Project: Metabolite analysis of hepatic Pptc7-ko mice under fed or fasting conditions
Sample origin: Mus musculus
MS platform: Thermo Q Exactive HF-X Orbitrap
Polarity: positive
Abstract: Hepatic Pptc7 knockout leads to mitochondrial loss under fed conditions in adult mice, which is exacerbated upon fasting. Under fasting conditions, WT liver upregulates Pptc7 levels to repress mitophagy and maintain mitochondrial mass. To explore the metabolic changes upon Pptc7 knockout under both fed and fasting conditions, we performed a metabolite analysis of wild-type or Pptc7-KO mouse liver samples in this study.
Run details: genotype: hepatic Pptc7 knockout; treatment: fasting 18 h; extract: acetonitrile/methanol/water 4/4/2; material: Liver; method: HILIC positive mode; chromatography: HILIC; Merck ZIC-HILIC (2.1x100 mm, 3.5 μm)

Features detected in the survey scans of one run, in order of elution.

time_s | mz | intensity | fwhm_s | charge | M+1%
234 | 77.0389 | 4.6e5 | 13 | - | -
235 | 211.1099 | 5.2e5 | 14 | - | -
235 | 119.0603 | 2.4e6 | 8 | - | -
235 | 195.0913 | 1.8e6 | 14 | - | -
237 | 112.0870 | 1.9e6 | 8 | - | -
237 | 118.0652 | 1.7e6 | 16 | 1 | 9
237 | 402.3569 | 5.9e5 | 12 | - | -
237 | 412.3410 | 4.8e5 | 13 | - | -
238 | 212.3181 | 9.9e5 | 7 | 1 | 15
238 | 183.1852 | 6.2e5 | 13 | - | -
238 | 196.0949 | 3.5e5 | 13 | - | -
239 | 211.9155 | 7.6e5 | 6 | 1 | 16
239 | 171.1853 | 4.6e5 | 11 | - | -
240 | 410.3255 | 4.0e5 | 11 | - | -
240 | 234.1144 | 4.9e5 | 11 | - | -
241 | 233.1220 | 5.1e5 | 11 | - | -
242 | 446.3984 | 7.9e5 | 20 | 1 | 33
242 | 913.5272 | 4.6e5 | 60 | - | -
242 | 375.1680 | 4.3e5 | 48 | - | -
242 | 701.4083 | 1.6e6 | 172 | - | -
242 | 384.3100 | 9.1e5 | 10 | 1 | 30
243 | 386.3259 | 4.2e5 | 10 | - | -
243 | 369.1602 | 3.7e5 | 52 | - | -
245 | 214.2524 | 3.9e6 | 12 | 1 | 16
245 | 382.2946 | 4.4e5 | 10 | - | -
245 | 132.0654 | 3.4e5 | 18 | - | -
245 | 150.0758 | 5.1e5 | 17 | - | -
247 | 126.0662 | 8.2e5 | 20 | - | -
247 | 154.0721 | 5.3e5 | 24 | - | -
250 | 234.1884 | 4.8e5 | 11 | - | -
251 | 314.0910 | 1.7e6 | 54 | 1 | 13
251 | 272.1850 | 1.4e6 | 15 | 1 | 16
251 | 432.3829 | 7.4e5 | 18 | 1 | 29
251 | 356.2786 | 7.2e5 | 11 | 1 | 23
253 | 216.1414 | 3.7e5 | 12 | - | -
254 | 329.2790 | 7.3e5 | 19 | - | -
254 | 186.1849 | 4.6e5 | 13 | - | -
256 | 186.2213 | 5.0e5 | 16 | - | -
256 | 174.1850 | 3.6e6 | 16 | 1 | 12
256 | 200.2005 | 4.9e5 | 14 | - | -
